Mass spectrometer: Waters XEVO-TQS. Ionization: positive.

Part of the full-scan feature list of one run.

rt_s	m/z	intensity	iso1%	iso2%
550	752.106	3.6e7	-	-
550	752.298	2.6e7	-	-
550	709.606	1.5e7	-	-
550	710.758	1.2e7	-	-
550	149.804	1.1e7	-	-
550	710.886	1.0e7	-	-
562	303.644	1.5e7	-	-
562	402.483	1.4e7	-	-
562	240.074	1.4e7	-	-
562	402.548	1.1e7	-	-
562	239.818	1.0e7	-	-
565	609.817	3.1e7	-	-
565	610.073	2.9e7	-	-
565	609.881	2.9e7	-	-
565	609.945	2.9e7	-	-
565	610.009	2.8e7	-	-
565	609.689	2.5e7	-	-
565	609.625	2.5e7	-	-
565	610.137	2.3e7	-	-
565	609.753	2.3e7	-	-
565	610.265	2.1e7	-	-
565	610.201	2.1e7	-	-
565	388.208	1.3e7	-	-
565	388.080	1.2e7	-	-
565	388.400	1.2e7	-	-
565	362.666	1.2e7	-	-
565	388.016	1.1e7	-	-
565	388.464	1.1e7	-	-
565	388.144	1.1e7	-	-
569	459.455	9.5e7	-	-
569	684.066	4.0e7	-	-
569	683.746	4.0e7	-	-
569	683.938	3.9e7	-	-
569	683.682	3.4e7	-	-
569	683.554	3.0e7	-	-
569	684.387	3.0e7	-	-
569	684.963	2.8e7	-	-
569	684.706	2.7e7	-	-
569	685.091	2.7e7	-	-
569	459.839	2.6e7	-	-
569	684.771	2.5e7	-	-
569	685.347	2.4e7	-	-
569	683.490	2.4e7	-	-
569	685.987	2.1e7	-	-
569	685.795	2.1e7	-	-
569	459.903	1.9e7	-	-
569	460.031	1.7e7	-	-
569	460.159	1.7e7	-	-
569	460.352	1.6e7	-	-
569	460.480	1.5e7	-	-
569	460.415	1.4e7	-	-
569	388.336	1.3e7	-	-
569	388.272	1.3e7	-	-
569	528.140	1.1e7	-	-
569	528.332	1.1e7	-	-
569	528.396	1.0e7	-	-
572	485.892	1.1e8	-	-
572	487.365	6.6e7	-	-
572	487.109	6.5e7	-	-
572	487.429	6.4e7	-	-
572	487.045	6.0e7	-	-
572	487.621	5.3e7	-	-
572	487.685	5.0e7	-	-
572	683.810	4.0e7	-	-
572	684.002	3.9e7	-	-
572	683.874	3.9e7	-	-
572	684.130	3.8e7	-	-
572	684.195	3.6e7	-	-
572	487.749	3.4e7	-	-
572	683.618	3.1e7	-	-
572	684.258	2.9e7	-	-
572	684.514	2.9e7	-	-
572	684.835	2.9e7	-	-
572	684.322	2.9e7	-	-
572	684.643	2.7e7	-	-
572	685.027	2.7e7	-	-
572	684.899	2.6e7	-	-
572	684.450	2.6e7	-	-
572	685.219	2.5e7	-	-
572	684.579	2.4e7	-	-
572	685.475	2.3e7	-	-
572	487.813	2.3e7	-	-
572	685.155	2.3e7	-	-
572	685.283	2.1e7	-	-
572	685.667	2.1e7	-	-
572	685.731	2.1e7	-	-
572	686.051	2.1e7	-	-
572	685.859	2.1e7	-	-
572	686.179	2.0e7	-	-
572	685.539	2.0e7	-	-
572	685.603	1.9e7	-	-
572	487.877	1.8e7	-	-
572	685.411	1.8e7	-	-
572	488.005	1.6e7	-	-
572	488.261	1.3e7	-	-
572	488.325	1.2e7	-	-
572	488.197	1.2e7	-	-
572	488.453	1.2e7	-	-
572	488.517	1.1e7	-	-
575	757.931	2.9e7	-	-
575	757.803	2.7e7	-	-
575	758.123	2.7e7	-	-
575	757.995	2.5e7	-	-
575	758.059	2.5e7	-	-
575	758.187	2.4e7	-	-
575	757.867	2.4e7	-	-
575	757.739	2.3e7	-	-
575	757.675	2.2e7	-	-
575	757.611	2.2e7	-	-
575	758.507	2.1e7	-	-
575	757.547	2.0e7	-	-
575	759.019	2.0e7	-	-
575	758.955	1.9e7	-	-
575	759.083	1.8e7	-	-
575	759.915	1.8e7	-	-
575	758.571	1.8e7	-	-
575	759.275	1.8e7	-	-
575	758.443	1.7e7	-	-
575	758.379	1.7e7	-	-
575	760.107	1.7e7	-	-
575	759.787	1.7e7	-	-
575	758.699	1.7e7	-	-
575	759.467	1.5e7	-	-
575	798.511	1.4e7	-	-
575	759.403	1.4e7	-	-
575	798.639	1.3e7	-	-
575	488.133	1.2e7	-	-
575	798.447	1.2e7	-	-
575	798.703	1.2e7	-	-
575	798.575	1.1e7	-	-
575	488.581	1.1e7	-	-
575	798.959	9.8e6	-	-
578	514.826	1.3e8	-	-
578	513.865	1.3e8	-	-
578	515.402	1.3e8	-	-
578	515.274	1.3e8	-	-
578	515.466	1.3e8	-	-
578	515.210	1.3e8	-	-
578	515.338	1.2e8	-	-
578	515.146	1.2e8	-	-
578	515.530	1.2e8	-	-
578	514.890	1.2e8	-	-
578	515.082	1.2e8	-	-
578	515.018	1.2e8	-	-
578	514.954	1.1e8	-	-
578	515.594	1.1e8	-	-
578	515.658	9.9e7	-	-
578	515.722	8.4e7	-	-
578	513.801	7.3e7	-	-
578	515.786	6.2e7	-	-
578	515.850	4.5e7	-	-
578	515.914	3.6e7	-	-
578	516.106	2.9e7	-	-
578	516.490	2.9e7	-	-
578	515.978	2.8e7	-	-
578	516.554	2.8e7	-	-
578	516.042	2.8e7	-	-
578	516.298	2.7e7	-	-
578	516.426	2.7e7	-	-
578	516.234	2.7e7	-	-
578	516.362	2.4e7	-	-
578	513.737	2.3e7	-	-
578	516.170	2.3e7	-	-
578	516.618	2.2e7	-	-
578	758.251	2.2e7	-	-
578	516.682	1.9e7	-	-
578	758.635	1.8e7	-	-
578	758.315	1.8e7	-	-
578	759.211	1.7e7	-	-
578	758.891	1.7e7	-	-
578	757.483	1.7e7	-	-
578	516.746	1.6e7	-	-
578	759.979	1.5e7	-	-
578	760.043	1.5e7	-	-
578	759.531	1.4e7	-	-
578	760.171	1.2e7	-	-
578	799.023	1.1e7	-	-
578	516.810	9.7e6	-	-
581	542.286	1.3e7	-	-
581	542.670	1.1e7	-	-
584	542.414	1.5e7	-	-
584	542.542	1.3e7	-	-
584	831.986	1.3e7	-	-
584	831.922	1.3e7	-	-
584	542.350	1.2e7	-	-
584	831.858	1.2e7	-	-
584	542.478	1.2e7	-	-
584	542.222	1.2e7	-	-
584	832.050	1.2e7	-	-
584	542.606	1.2e7	-	-
584	832.114	1.1e7	-	-
584	833.074	1.1e7	-	-
584	542.734	1.0e7	-	-
584	832.242	1.0e7	-	-
584	831.730	9.9e6	-	-
588	542.158	1.2e7	-	-
588	542.094	1.1e7	-	-
591	570.259	2.8e7	-	-
591	570.323	2.5e7	-	-
591	570.067	2.4e7	-	-
